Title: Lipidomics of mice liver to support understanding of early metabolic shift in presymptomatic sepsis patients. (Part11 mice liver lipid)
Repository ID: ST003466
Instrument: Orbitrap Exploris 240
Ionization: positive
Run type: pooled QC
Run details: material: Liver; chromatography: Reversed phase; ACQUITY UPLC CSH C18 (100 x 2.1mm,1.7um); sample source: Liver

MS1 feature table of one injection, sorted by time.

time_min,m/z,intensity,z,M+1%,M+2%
11.11,968.205,2.5e6,1,90,84
11.11,1024.268,3.1e5,1,95,61
11.15,1089.250,4.5e5,-,-,-
11.15,996.237,4.3e5,1,86,71
11.16,1072.234,2.6e6,1,97,95
11.16,1065.133,3.6e5,1,107,99
11.18,1100.266,2.2e6,1,102,108
11.18,1086.250,7.1e5,-,-,-
11.21,800.617,1.4e6,1,51,-
11.21,806.569,6.4e5,-,-,-
11.23,824.616,2.8e6,1,50,15
11.24,1148.307,6.1e5,1,109,-
11.24,807.573,3.3e5,-,-,-
11.30,851.252,4.8e5,-,-,-
11.34,850.251,6.2e5,-,-,-
11.34,860.237,5.4e5,1,69,-
11.34,1222.325,4.8e5,1,121,-
11.34,879.269,3.5e5,1,40,-
11.36,1224.324,6.2e5,1,68,41
11.39,855.149,2.9e6,1,71,70
11.39,876.267,7.5e5,-,-,-
11.39,877.267,7.3e5,1,74,-
11.39,282.905,4.3e5,-,-,-
11.40,817.193,1.4e6,1,73,76
11.42,890.282,4.1e5,-,-,-
11.48,1088.292,3.1e5,-,-,-
11.51,1086.292,3.2e5,1,96,-
11.52,1058.256,1.0e6,1,99,-
11.53,796.622,6.4e5,1,55,14
11.56,686.572,1.5e6,1,47,-
11.56,700.588,5.9e5,1,39,-
11.57,658.541,4.2e6,1,46,-
11.57,663.496,3.1e6,1,45,-
11.57,984.237,2.8e6,1,97,91
11.57,679.470,2.2e6,1,49,20
11.59,782.569,8.5e5,1,57,-
11.59,1040.294,3.2e5,1,104,92
11.61,1013.266,4.0e5,-,-,-
11.62,774.253,1.5e6,1,68,51
11.66,660.553,7.9e5,-,-,-
11.66,665.507,4.9e5,1,37,-
11.67,1104.174,3.4e5,-,-,-
11.69,661.559,3.5e5,-,-,-
11.70,800.616,4.3e6,1,51,-
11.70,1148.307,3.6e5,1,103,108
11.71,1105.174,3.5e5,1,100,69
11.72,1100.266,1.6e6,1,101,-
11.72,794.569,8.2e5,1,54,20
11.73,1087.250,5.2e5,-,-,-
11.76,1074.233,1.3e6,1,63,-
11.78,770.569,2.1e6,1,48,15
11.78,685.560,1.1e6,-,-,-
11.78,1086.248,5.5e5,-,-,-
11.78,1088.249,4.9e5,1,69,48
11.78,1120.222,3.1e5,1,71,43
11.79,1072.234,1.4e6,1,97,-
11.81,712.588,6.6e5,-,-,-
11.82,684.556,2.2e6,-,-,-
11.82,689.512,1.7e6,1,47,12
11.82,705.486,1.2e6,1,49,20
11.85,960.361,6.9e5,1,85,77
11.86,713.591,3.5e5,-,-,-
11.89,1134.255,7.3e5,1,105,-
11.89,1191.316,4.2e5,1,104,72
11.90,753.562,6.4e5,-,-,-
11.91,838.632,1.5e6,-,-,-
11.91,1162.287,3.9e5,1,106,108
11.93,752.559,1.4e6,-,-,-
11.93,1190.316,3.4e5,-,-,-
11.94,839.635,8.3e5,1,32,-
11.96,1078.268,4.7e5,1,62,-
11.99,1076.274,4.4e5,1,108,-
12.00,788.269,1.4e6,1,73,57
12.00,862.632,1.1e6,1,68,-
12.01,759.637,1.8e6,-,-,-
12.01,728.230,3.2e5,1,68,43
12.04,785.653,2.3e6,1,50,-
12.04,760.641,8.8e5,1,35,-
12.07,1005.166,1.9e6,-,-,-
12.07,1040.298,1.2e6,1,103,103
12.07,991.186,9.1e5,1,67,-
12.07,772.621,7.1e5,1,53,14
12.07,949.199,5.3e5,1,91,74
12.08,1026.281,1.5e6,1,90,88
12.08,782.569,1.4e6,1,58,-
12.09,1006.167,2.0e6,1,100,57
12.09,990.188,8.3e5,-,-,-
12.09,989.187,8.0e5,-,-,-
12.10,1011.251,5.1e5,-,-,-
12.10,1010.251,4.0e5,-,-,-
12.11,1030.281,5.1e5,1,47,23
12.11,936.270,4.7e5,1,94,85
12.11,993.188,3.2e5,1,46,-
12.14,762.601,2.3e6,1,47,14
12.14,964.301,3.7e5,1,94,107
12.15,908.239,4.4e6,1,84,-
12.15,1089.249,3.4e5,-,-,-
12.17,1075.232,7.8e5,-,-,-
12.17,1050.207,4.2e5,-,-,-
12.17,214.918,3.4e5,-,-,-
12.18,1010.166,4.7e5,1,75,39
12.18,350.892,3.6e5,-,-,-
12.19,1100.266,2.0e6,-,-,-
12.19,1104.263,7.0e5,1,54,-
12.19,1086.248,4.7e5,1,104,-
12.20,1101.267,2.2e6,1,91,56
12.20,1073.235,1.5e6,1,83,-
12.20,1072.233,1.3e6,-,-,-
12.20,1076.229,5.2e5,-,-,-
12.23,1149.309,3.1e5,1,101,82
12.24,740.265,1.1e6,1,63,47
12.26,610.221,2.1e6,1,56,40
12.26,1134.254,1.9e6,1,100,104
12.26,743.264,3.3e5,-,-,-
12.28,1162.284,6.0e5,1,98,88
12.30,1190.316,6.6e5,1,115,-
12.38,834.258,1.1e6,1,81,70
12.44,1011.326,6.7e5,1,78,51
12.44,589.480,4.9e5,1,42,-
12.45,584.525,3.2e5,-,-,-
12.45,605.454,3.2e5,-,-,-
12.46,939.285,1.5e6,1,80,-
12.46,1010.325,5.7e5,-,-,-
12.47,668.263,3.4e6,1,62,44
12.47,938.284,1.4e6,-,-,-
12.49,811.669,2.3e6,-,-,-
12.49,662.572,6.9e5,1,51,20
12.49,1075.233,6.1e5,1,76,-
12.50,634.541,2.6e6,-,-,-
12.50,919.310,9.7e5,-,-,-
12.50,916.228,4.0e5,1,60,-
12.50,728.558,3.9e5,-,-,-
12.50,1029.176,3.8e5,-,-,-
12.51,948.361,4.7e6,1,86,69
12.51,934.345,1.7e6,1,78,72
12.51,1100.265,1.3e6,1,110,-
12.51,941.284,7.7e5,1,47,-
12.51,907.314,3.9e5,1,65,-
12.52,655.470,1.4e6,1,44,-
12.52,816.215,1.1e6,1,82,45
12.52,299.062,8.6e5,1,27,-
12.52,203.086,7.8e5,-,-,-
12.52,1104.263,6.4e5,-,-,-
12.52,906.314,3.9e5,-,-,-
12.52,918.312,3.3e5,-,-,-
12.53,202.078,3.0e6,-,-,-
12.53,639.496,2.5e6,1,44,-
12.53,635.544,1.2e6,1,33,-
12.53,810.598,1.2e6,-,-,-
12.53,933.324,9.7e5,-,-,-
12.53,359.028,6.7e5,1,33,-
12.53,1086.249,4.4e5,1,87,92
12.53,1067.132,3.6e5,1,77,-
12.53,1050.157,3.5e5,-,-,-
12.54,899.294,2.0e6,1,34,-
12.54,893.206,1.1e6,1,75,-
12.54,1072.235,9.8e5,1,95,-
12.54,355.070,9.5e5,1,31,18
12.54,915.229,6.6e5,-,-,-
12.54,268.978,5.5e5,-,-,-
12.54,285.010,4.4e5,-,-,-
12.54,676.587,4.3e5,-,-,-
12.54,445.120,3.5e5,1,41,-
12.54,826.631,3.3e5,-,-,-
12.55,812.672,1.4e6,1,31,-
12.55,815.213,1.2e6,-,-,-
12.55,1051.158,4.3e5,1,53,-
12.55,872.569,3.2e5,-,-,-
12.56,1102.266,1.5e6,1,70,-
12.56,937.345,6.8e5,1,54,-
12.56,1065.134,3.6e5,1,102,-
12.56,759.571,3.4e5,-,-,-
12.57,1074.232,8.9e5,-,-,-
12.57,785.654,7.1e5,1,60,-
12.57,953.360,5.0e5,-,-,-
12.58,203.081,3.5e5,-,-,-
12.61,758.569,5.2e5,-,-,-
12.62,811.602,5.0e5,-,-,-
12.63,964.301,1.9e6,1,92,81
12.64,691.528,3.2e5,1,50,-
12.65,686.572,4.0e5,1,52,-
12.66,936.270,3.2e5,-,-,-
12.67,937.270,3.4e5,-,-,-
12.71,1030.282,7.9e5,-,-,-
12.74,1045.297,9.2e5,-,-,-
12.75,991.184,1.4e6,1,61,37
12.75,990.190,1.1e6,-,-,-
12.75,989.187,8.2e5,-,-,-
12.76,1011.252,8.5e5,-,-,-
12.76,1010.253,7.3e5,-,-,-
12.76,611.544,4.0e5,-,-,-
12.77,1006.167,1.9e6,-,-,-
12.77,796.585,8.8e5,1,55,-
12.77,990.236,8.6e5,1,22,-
12.77,1010.167,3.6e5,-,-,-
12.78,741.195,1.7e6,1,76,59
12.78,660.556,1.6e6,1,51,-
12.78,818.279,1.5e6,1,71,62
12.78,1008.165,1.2e6,-,-,-
12.78,665.511,1.0e6,-,-,-
12.78,681.485,7.5e5,1,42,19
12.78,1046.294,4.0e5,-,-,-
12.78,1031.281,3.5e5,-,-,-
12.79,616.499,3.3e5,-,-,-
12.80,610.541,8.9e5,-,-,-
12.81,666.515,4.7e5,-,-,-
12.81,688.587,4.6e5,1,54,-
12.82,615.496,7.8e5,-,-,-
12.89,566.551,6.1e5,1,40,-
12.92,588.533,3.4e5,1,39,-
12.93,838.632,1.9e6,1,54,-
12.93,548.540,3.1e5,-,-,-
13.02,1005.166,2.7e6,1,92,92
13.02,989.188,2.0e6,-,-,-
13.02,1011.326,4.3e5,1,81,-
13.03,991.187,2.2e6,1,67,35
13.03,967.211,1.3e6,-,-,-
13.03,686.573,5.8e5,1,39,-
13.04,1026.283,2.9e6,1,94,87
13.04,990.185,2.0e6,-,-,-
13.04,1074.235,2.0e6,-,-,-
13.04,288.922,4.4e5,-,-,-
13.04,1010.325,4.1e5,-,-,-
13.05,1072.235,2.1e6,-,-,-
13.05,1076.231,7.1e5,-,-,-
13.05,1065.132,5.7e5,1,96,90
13.05,1149.308,4.7e5,1,108,74
13.05,864.648,4.0e5,1,52,-
13.05,730.575,3.3e5,-,-,-
13.05,1049.148,3.1e5,-,-,-
13.06,877.160,5.8e5,1,88,-
13.06,971.206,5.7e5,1,47,-
13.06,1043.226,3.2e5,-,-,-
13.08,908.239,3.9e6,1,86,74
13.08,1086.249,1.0e6,-,-,-
13.08,1148.310,4.0e5,-,-,-
13.08,1028.181,4.0e5,-,-,-
13.08,741.196,3.8e5,-,-,-
13.08,1090.246,3.2e5,-,-,-
13.08,891.211,3.1e5,-,-,-
13.09,1073.236,2.1e6,-,-,-
13.09,1029.178,4.3e5,1,72,44
13.09,1027.183,3.3e5,-,-,-
13.10,1162.288,1.4e6,1,99,93
13.10,1075.234,1.3e6,-,-,-
13.10,677.467,1.0e6,1,41,-
13.10,1282.214,3.2e5,1,99,-
13.11,1208.003,3.2e6,1,89,41
13.11,708.511,1.3e6,1,49,-
13.11,337.274,9.6e5,1,26,-
13.11,593.514,9.0e5,-,-,-
13.11,1118.224,8.7e5,1,108,87
13.11,666.604,7.0e5,1,54,-
13.11,745.455,5.4e5,-,-,-
13.11,966.316,4.9e5,-,-,-
13.11,745.548,4.2e5,-,-,-
13.11,482.405,3.9e5,-,-,-
13.11,1050.206,3.3e5,-,-,-
13.12,652.588,3.2e6,1,43,10
13.12,1191.318,2.5e6,-,-,-
13.12,313.274,1.3e6,1,17,-
13.12,1139.254,1.0e6,-,-,-
13.12,1177.297,6.7e5,1,85,53
13.12,805.282,6.3e5,-,-,-
13.12,1222.326,5.6e5,1,83,108
13.12,1176.294,5.3e5,-,-,-
13.12,796.584,5.2e5,-,-,-
13.12,712.588,3.9e5,-,-,-
13.12,371.241,3.7e5,-,-,-
13.12,304.300,3.3e5,-,-,-
13.13,651.145,3.6e6,-,-,-
13.13,834.257,2.7e6,1,73,64
13.13,802.285,2.5e6,-,-,-
13.13,575.503,1.7e6,1,42,-
13.13,1310.251,1.3e6,1,109,108
13.13,1254.188,1.3e6,1,116,-
13.13,680.480,1.0e6,-,-,-
13.13,1061.256,7.8e5,1,54,29
13.13,924.270,7.4e5,-,-,-
13.13,870.310,7.2e5,-,-,-
13.13,684.204,6.9e5,-,-,-
13.13,389.397,6.9e5,-,-,-
13.13,722.528,6.4e5,-,-,-
13.13,778.577,5.2e5,-,-,-
13.13,954.263,4.5e5,-,-,-
13.13,799.273,4.4e5,-,-,-
13.13,686.203,3.7e5,-,-,-
13.14,652.146,2.7e6,1,62,-
13.14,1001.288,1.3e6,-,-,-
13.14,795.183,1.3e6,-,-,-
13.14,1194.312,1.2e6,-,-,-
13.14,800.271,9.7e5,-,-,-
13.16,764.564,1.7e6,-,-,-
13.17,1075.429,4.9e6,-,-,-
13.17,371.101,3.9e6,-,-,-
13.17,1075.501,2.9e6,-,-,-
13.17,268.082,2.9e6,-,-,-
13.17,268.322,2.2e6,-,-,-
13.17,344.976,1.9e6,-,-,-
13.17,1088.324,1.7e6,-,-,-
13.17,1125.319,1.6e6,-,-,-
13.17,341.018,1.4e6,-,-,-
13.17,360.363,1.4e6,-,-,-
13.18,1098.322,3.9e6,-,-,-
13.18,1075.109,3.1e6,-,-,-
13.18,429.089,3.0e6,-,-,-
13.18,225.043,2.9e6,-,-,-
13.18,1057.286,2.7e6,1,86,-
13.18,268.332,2.6e6,-,-,-
13.18,445.120,2.4e6,-,-,-
13.18,268.581,2.3e6,-,-,-
13.18,227.450,2.1e6,-,-,-
13.18,268.830,2.1e6,-,-,-
13.18,991.189,2.1e6,-,-,-
13.18,268.072,1.8e6,-,-,-
13.18,415.037,1.5e6,-,-,-
13.19,308.026,3.1e6,-,-,-
13.19,776.572,1.9e6,-,-,-
13.19,268.572,1.8e6,-,-,-
13.19,227.022,1.3e6,-,-,-
13.21,746.570,3.0e6,-,-,-
13.21,337.274,1.7e6,-,-,-
13.21,836.617,1.7e6,-,-,-
13.21,879.158,1.5e6,-,-,-
13.21,782.073,1.4e6,-,-,-
13.22,601.518,2.2e6,-,-,-
13.22,761.559,1.5e6,-,-,-
13.22,788.580,1.3e6,-,-,-
13.23,1026.283,4.9e6,1,85,74
13.23,1260.035,4.0e6,1,95,-
13.23,678.603,3.7e6,1,43,-
13.23,876.303,3.2e6,1,77,62
13.23,803.591,2.1e6,-,-,-
13.23,703.482,1.2e6,-,-,-
13.23,788.829,1.1e6,-,-,-
13.23,790.705,1.0e6,-,-,-
13.23,614.551,1.0e6,-,-,-
13.24,624.236,3.7e6,1,54,45
13.24,834.256,3.3e6,1,82,59
13.24,794.084,2.3e6,-,-,-
13.24,799.713,1.1e6,-,-,-
13.24,745.550,8.3e5,-,-,-
13.25,389.397,1.1e6,-,-,-
13.25,893.300,1.1e6,-,-,-
13.25,894.297,1.0e6,-,-,-
13.25,803.470,9.6e5,-,-,-
13.25,763.064,8.9e5,-,-,-
13.25,743.549,8.9e5,-,-,-
13.25,805.592,8.4e5,-,-,-
13.25,759.894,8.2e5,-,-,-
13.25,618.582,7.9e5,-,-,-
13.25,739.548,6.3e5,-,-,-
13.26,799.669,3.2e6,1,56,-
13.26,790.583,1.0e6,-,-,-
13.26,784.244,9.3e5,-,-,-
13.26,766.453,8.7e5,-,-,-
13.26,839.619,8.7e5,-,-,-
13.26,794.209,8.2e5,-,-,-
13.26,740.216,7.8e5,-,-,-
13.26,814.473,7.6e5,-,-,-
13.26,732.541,7.2e5,-,-,-
13.26,828.860,7.0e5,-,-,-
13.26,778.075,6.3e5,-,-,-
13.27,796.585,4.1e6,1,66,37
13.27,756.558,1.4e6,-,-,-
13.27,757.228,1.2e6,-,-,-
13.27,815.849,1.1e6,-,-,-
13.27,823.227,8.7e5,-,-,-
13.27,795.587,7.9e5,-,-,-
13.27,815.976,7.9e5,-,-,-
13.27,1125.833,7.4e5,-,-,-
13.27,779.695,6.8e5,-,-,-
13.27,756.447,6.4e5,-,-,-
13.27,836.115,6.3e5,-,-,-
13.27,1140.593,4.7e5,-,-,-
13.28,1296.343,2.9e6,1,114,-
13.28,536.613,2.7e6,1,36,-
13.28,766.569,1.1e6,-,-,-
13.28,779.575,8.7e5,-,-,-
13.28,869.643,8.0e5,-,-,-
13.28,852.626,7.7e5,-,-,-
13.28,810.472,7.6e5,-,-,-
13.28,751.776,7.4e5,-,-,-
13.28,1236.262,6.6e5,-,-,-
13.28,828.610,6.3e5,-,-,-
13.28,816.224,6.0e5,-,-,-
13.28,825.231,5.8e5,-,-,-
13.28,761.449,5.7e5,-,-,-
13.28,796.919,5.1e5,-,-,-
13.29,773.653,2.7e6,1,41,-
13.29,825.107,1.2e6,-,-,-
13.29,764.568,1.0e6,-,-,-
13.29,790.462,9.9e5,-,-,-
13.29,844.647,9.9e5,-,-,-
13.29,837.740,9.8e5,-,-,-
13.29,780.796,9.4e5,-,-,-
13.29,771.123,9.1e5,-,-,-
13.29,822.603,8.8e5,-,-,-
13.29,927.689,8.6e5,-,-,-
13.29,779.457,8.1e5,-,-,-
